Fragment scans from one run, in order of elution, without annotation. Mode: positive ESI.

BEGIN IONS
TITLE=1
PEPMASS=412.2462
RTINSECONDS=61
83.0888 65
100.1125 823
256.2984 48
325.2798 55
359.2903 162
377.2872 73
377.3097 90
395.1783 75
395.3122 83
412.2469 999
END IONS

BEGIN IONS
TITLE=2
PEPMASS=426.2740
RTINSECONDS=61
88.1128 415
100.1146 85
133.0652 64
256.2984 170
283.1784 55
409.1830 129
409.2587 52
409.3087 238
409.3472 52
426.2777 999
END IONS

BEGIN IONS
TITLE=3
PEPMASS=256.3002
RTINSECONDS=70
57.0733 55
58.0685 28
60.0838 87
71.0878 35
85.1027 19
256.2997 999
END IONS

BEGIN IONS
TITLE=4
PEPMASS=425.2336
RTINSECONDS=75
85.0280 105
133.0641 999
135.0787 108
141.0928 130
177.1282 174
233.1168 210
240.1513 86
249.1112 100
291.1581 722
425.2307 473
END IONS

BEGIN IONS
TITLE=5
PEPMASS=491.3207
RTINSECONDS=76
184.0729 120
223.0516 53
243.1764 27
279.1128 40
319.0506 49
335.1764 27
375.1104 135
431.1751 394
473.3578 96
491.3224 999
END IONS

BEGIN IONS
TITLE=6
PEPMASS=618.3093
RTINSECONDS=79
104.1081 31
319.1948 46
443.1892 15
455.1869 39
499.2117 29
502.2600 69
558.1732 12
558.2841 157
559.1685 72
618.3044 999
END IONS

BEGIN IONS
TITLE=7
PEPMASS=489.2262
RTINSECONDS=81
59.0636 243
119.0880 37
133.0642 42
249.1104 53
250.1115 45
310.1718 41
416.2121 59
471.3389 35
472.2774 78
489.2231 999
END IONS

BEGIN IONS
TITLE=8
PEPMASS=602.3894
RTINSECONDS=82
104.1086 25
184.0725 70
526.3246 50
542.3262 32
544.3367 999
602.3904 119
END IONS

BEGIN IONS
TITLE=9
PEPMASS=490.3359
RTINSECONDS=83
59.0635 28
88.0774 29
88.1137 998
490.3369 999
END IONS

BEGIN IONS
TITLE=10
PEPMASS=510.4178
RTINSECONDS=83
415.3554 289
429.3764 144
433.3600 95
433.3694 129
439.3580 223
451.1672 153
457.3647 482
469.1482 365
475.3779 929
493.3871 999
END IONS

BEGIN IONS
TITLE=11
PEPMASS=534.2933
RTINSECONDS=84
162.9558 31
256.2999 33
475.2224 205
481.3641 17
489.2292 22
493.1004 138
499.3868 18
517.2139 38
517.3836 18
534.2919 999
END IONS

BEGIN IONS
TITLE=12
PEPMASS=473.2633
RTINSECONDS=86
59.0629 168
59.0857 7
353.1588 8
413.2540 24
428.2774 9
437.2589 9
438.3457 11
438.3560 7
456.2398 30
473.2610 999
END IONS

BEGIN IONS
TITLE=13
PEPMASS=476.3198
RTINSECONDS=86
74.0984 296
279.1241 27
285.2422 33
375.1045 31
420.2313 33
431.1755 999
435.1140 87
441.3243 61
459.2686 53
476.3198 715
END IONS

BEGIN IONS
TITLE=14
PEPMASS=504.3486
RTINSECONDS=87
60.0860 18
100.1133 62
101.1150 36
102.1288 582
363.2910 102
486.2817 23
487.2007 22
487.3497 31
502.7771 13
504.3481 999
END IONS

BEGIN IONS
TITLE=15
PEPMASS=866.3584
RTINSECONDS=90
403.2315 30
518.3170 43
521.1429 52
594.1686 100
638.1567 769
656.1674 32
866.3608 999
END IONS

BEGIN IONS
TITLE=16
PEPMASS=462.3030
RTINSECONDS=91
59.0632 999
60.0661 209
60.0826 363
389.1276 168
399.3218 150
409.3072 213
427.3092 293
445.1216 180
445.1897 844
445.3321 371
END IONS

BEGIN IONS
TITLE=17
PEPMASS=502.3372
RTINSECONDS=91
83.0874 18
100.1128 231
104.1085 16
291.2303 15
313.2736 15
359.2062 35
443.2748 137
485.2859 19
485.3463 103
502.3431 999
END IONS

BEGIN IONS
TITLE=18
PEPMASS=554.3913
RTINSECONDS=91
104.1070 27
184.0726 134
478.3267 69
496.3394 999
554.3933 143
END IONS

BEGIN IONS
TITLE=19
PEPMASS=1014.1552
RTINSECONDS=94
459.2483 261
460.2507 51
510.3517 23
518.3210 999
519.3240 281
616.1675 21
1014.1542 597
END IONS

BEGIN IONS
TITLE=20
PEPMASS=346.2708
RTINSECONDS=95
98.9869 427
174.9902 168
176.9890 167
250.9997 198
252.9992 103
284.0154 185
311.2560 109
329.0058 999
329.0862 303
329.1800 210
END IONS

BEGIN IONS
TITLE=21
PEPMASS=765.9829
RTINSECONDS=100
104.1093 33
256.3016 51
459.2454 233
518.3225 999
519.3312 33
544.3366 27
616.1732 21
617.1819 49
648.1794 32
765.9811 295
END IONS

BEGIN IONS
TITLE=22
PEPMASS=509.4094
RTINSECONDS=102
183.0406 118
184.0435 39
229.0024 543
230.0065 163
379.1056 62
380.1096 54
435.1707 241
436.1739 999
492.2360 804
509.4166 304
END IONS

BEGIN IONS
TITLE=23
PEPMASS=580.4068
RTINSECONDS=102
104.1067 22
184.0728 119
497.0901 24
504.3447 62
522.3549 999
539.1385 33
580.4078 221
END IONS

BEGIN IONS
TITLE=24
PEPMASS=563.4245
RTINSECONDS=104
247.1676 11
339.2504 249
503.2424 6
504.2473 14
518.2596 7
545.4229 10
561.6291 14
563.4264 999
END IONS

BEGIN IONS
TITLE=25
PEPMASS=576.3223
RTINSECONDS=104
100.1130 102
165.0291 32
183.0411 82
229.0020 258
379.1076 93
435.1683 956
477.2163 904
520.3375 73
559.3062 28
576.3211 999
END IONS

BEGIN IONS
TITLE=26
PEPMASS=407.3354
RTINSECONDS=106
88.1137 279
89.1156 95
133.0874 130
149.0236 155
155.0101 153
239.1470 398
324.1681 112
325.2112 597
347.1978 166
407.3330 999
END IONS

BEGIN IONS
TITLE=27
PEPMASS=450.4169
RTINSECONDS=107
88.1139 828
367.2000 23
397.2919 25
414.3560 18
415.3220 47
432.3552 46
433.1558 233
433.2079 38
433.3309 35
450.4162 999
END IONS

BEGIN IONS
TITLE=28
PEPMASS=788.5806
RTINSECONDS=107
184.0721 35
256.2998 999
257.2994 40
435.1675 40
507.3294 35
522.3506 57
544.3364 119
691.4909 34
744.4160 56
788.5848 792
END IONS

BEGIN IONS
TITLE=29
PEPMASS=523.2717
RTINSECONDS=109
59.0628 59
86.0971 36
104.1074 209
105.1109 68
125.0002 52
184.0729 999
185.0758 278
340.2953 49
505.3466 554
523.2656 181
END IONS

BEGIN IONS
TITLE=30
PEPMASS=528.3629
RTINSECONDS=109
104.1082 34
219.0569 35
328.2109 51
329.2017 32
339.2889 23
425.2648 25
469.2883 307
487.1983 232
511.3949 43
528.3620 999
END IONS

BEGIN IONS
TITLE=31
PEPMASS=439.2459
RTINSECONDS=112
133.0641 23
135.0803 44
207.1005 32
263.1272 45
319.1951 999
320.1968 24
379.2158 157
422.3630 23
439.2478 488
END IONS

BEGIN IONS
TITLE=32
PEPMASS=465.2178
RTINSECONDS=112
119.0865 76
220.1232 291
235.1479 999
237.1641 260
259.0112 98
281.1080 95
313.1356 87
331.1460 582
448.3436 103
465.2201 349
END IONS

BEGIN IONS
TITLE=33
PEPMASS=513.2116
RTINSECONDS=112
457.1518 999
513.2153 364
END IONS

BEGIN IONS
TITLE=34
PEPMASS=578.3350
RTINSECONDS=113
88.1132 238
229.0027 24
435.1672 86
457.1907 10
491.2272 33
518.2486 10
520.3356 20
533.2892 14
561.2682 8
578.3341 999
END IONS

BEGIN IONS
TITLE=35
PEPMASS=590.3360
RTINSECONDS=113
100.1122 55
165.0309 20
183.0415 60
229.0016 215
379.1076 60
435.1693 999
491.2293 240
532.3303 51
590.3357 871
END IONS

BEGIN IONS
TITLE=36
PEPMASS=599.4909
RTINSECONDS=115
59.0631 44
219.1728 82
319.1933 999
470.2204 36
470.2453 30
510.3475 35
511.3620 48
512.3617 145
526.2927 50
599.4891 440
END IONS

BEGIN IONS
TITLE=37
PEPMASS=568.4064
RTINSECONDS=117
104.1082 22
184.0734 112
492.3454 67
510.3558 999
568.4080 163
END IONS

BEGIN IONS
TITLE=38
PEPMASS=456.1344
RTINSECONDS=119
196.9390 23
299.0267 68
340.7104 22
359.0523 23
369.0674 64
399.0773 642
415.1066 596
433.1107 25
443.1191 58
456.1342 999
END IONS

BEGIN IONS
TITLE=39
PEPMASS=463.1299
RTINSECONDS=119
149.0440 173
207.0345 337
223.0628 567
281.0513 999
297.0806 305
341.0207 147
355.0703 288
371.1038 348
445.1148 168
445.3734 142
END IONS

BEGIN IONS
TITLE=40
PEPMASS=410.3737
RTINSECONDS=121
57.0723 99
59.0633 451
151.0756 156
165.0903 134
166.0928 124
182.0899 103
279.1970 152
308.2253 116
336.2652 129
410.3738 999
END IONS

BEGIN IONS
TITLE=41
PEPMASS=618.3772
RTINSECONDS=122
88.1137 581
119.0860 21
397.2022 12
531.2726 93
616.4058 18
618.3756 999
END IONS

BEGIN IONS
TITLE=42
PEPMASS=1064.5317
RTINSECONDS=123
531.2751 135
576.3272 999
616.1727 26
1064.5327 146
END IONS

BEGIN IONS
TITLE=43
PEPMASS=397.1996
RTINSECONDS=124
119.0867 518
133.0673 51
135.0819 50
199.1099 33
207.1035 35
263.1312 131
335.2978 148
352.3209 467
380.3315 71
397.2018 999
END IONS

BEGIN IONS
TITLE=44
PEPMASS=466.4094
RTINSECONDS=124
239.1477 122
279.2313 76
389.3394 29
395.3258 21
403.3562 209
413.3398 194
421.3576 33
431.3513 242
449.3622 181
466.4084 999
END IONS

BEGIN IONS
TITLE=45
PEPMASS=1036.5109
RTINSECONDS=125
119.0859 37
397.2006 66
411.1809 34
531.2729 999
548.3000 453
1036.5076 355
END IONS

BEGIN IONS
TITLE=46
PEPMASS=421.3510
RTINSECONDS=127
88.1147 76
89.0594 137
133.0879 226
151.0996 104
239.1471 952
257.0048 95
361.2242 226
385.3055 75
404.2330 154
421.3555 999
END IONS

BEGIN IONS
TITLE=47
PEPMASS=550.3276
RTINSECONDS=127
119.0860 252
120.0893 147
133.0651 55
263.1273 41
264.1311 59
398.2025 46
399.2083 82
413.1860 53
490.2187 51
533.2807 999
END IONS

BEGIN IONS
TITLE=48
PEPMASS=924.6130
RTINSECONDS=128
195.1228 285
377.3264 590
394.3533 999
531.2714 50
924.6133 192
END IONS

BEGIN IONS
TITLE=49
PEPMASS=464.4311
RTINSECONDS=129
88.1132 773
171.1378 955
292.3001 626
310.3106 410
390.2807 112
401.3393 74
429.3374 149
446.3028 407
447.3439 227
464.4308 999
END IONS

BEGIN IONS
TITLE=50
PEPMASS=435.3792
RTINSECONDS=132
59.0629 232
165.0309 59
183.0404 70
229.0041 205
346.0174 59
352.1906 59
377.1976 100
417.3425 73
417.3681 56
435.3780 999
END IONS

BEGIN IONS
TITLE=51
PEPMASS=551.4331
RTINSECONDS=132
119.0860 57
120.0894 33
295.1942 999
534.2852 356
551.4331 710
END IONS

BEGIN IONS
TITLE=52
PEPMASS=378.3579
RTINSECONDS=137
100.1141 45
151.0960 107
201.0436 15
256.9631 62
257.9626 22
257.9778 17
279.0943 164
295.1773 19
361.2871 15
378.3580 999
END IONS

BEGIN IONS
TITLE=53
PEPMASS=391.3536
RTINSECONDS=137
57.0708 25
59.0626 29
71.0866 40
113.1331 37
149.0232 999
167.0337 141
261.1487 24
279.1574 122
331.1466 46
391.3538 169
END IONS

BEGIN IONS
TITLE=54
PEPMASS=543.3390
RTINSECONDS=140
59.0637 25
104.1067 55
328.2032 24
329.2080 45
330.2158 37
341.3081 33
459.2203 60
506.3610 95
513.8068 56
543.3448 999
END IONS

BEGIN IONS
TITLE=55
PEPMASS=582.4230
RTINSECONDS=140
104.1083 21
184.0730 101
506.3594 66
524.3712 999
582.4252 150
END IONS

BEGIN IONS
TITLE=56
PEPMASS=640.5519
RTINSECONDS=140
279.2326 44
489.1795 35
525.3799 36
559.4753 112
577.4783 175
595.4984 55
605.2798 20
623.2467 42
623.3029 44
640.5494 999
END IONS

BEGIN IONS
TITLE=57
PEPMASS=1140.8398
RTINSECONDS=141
487.2797 50
546.3536 999
547.3582 26
1140.8368 832
END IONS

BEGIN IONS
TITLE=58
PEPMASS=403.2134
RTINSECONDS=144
129.0189 15
185.0830 18
321.2123 193
329.1561 27
343.2009 102
361.2038 10
362.2358 17
368.3201 14
385.2979 57
403.2126 999
END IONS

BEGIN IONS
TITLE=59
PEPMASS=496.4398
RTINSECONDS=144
89.0609 141
133.0860 251
177.1121 148
195.1229 36
239.1490 44
283.1757 999
479.3944 336
END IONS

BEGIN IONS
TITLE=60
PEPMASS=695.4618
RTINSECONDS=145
59.0635 78
100.1127 68
104.1082 38
413.2539 67
554.3358 413
580.5383 298
633.4471 39
635.1950 38
635.4556 368
695.4601 999
END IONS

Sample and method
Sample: run type: pooled QC; method: reversed-phase LC-MS, positive mode, QTOF
Project: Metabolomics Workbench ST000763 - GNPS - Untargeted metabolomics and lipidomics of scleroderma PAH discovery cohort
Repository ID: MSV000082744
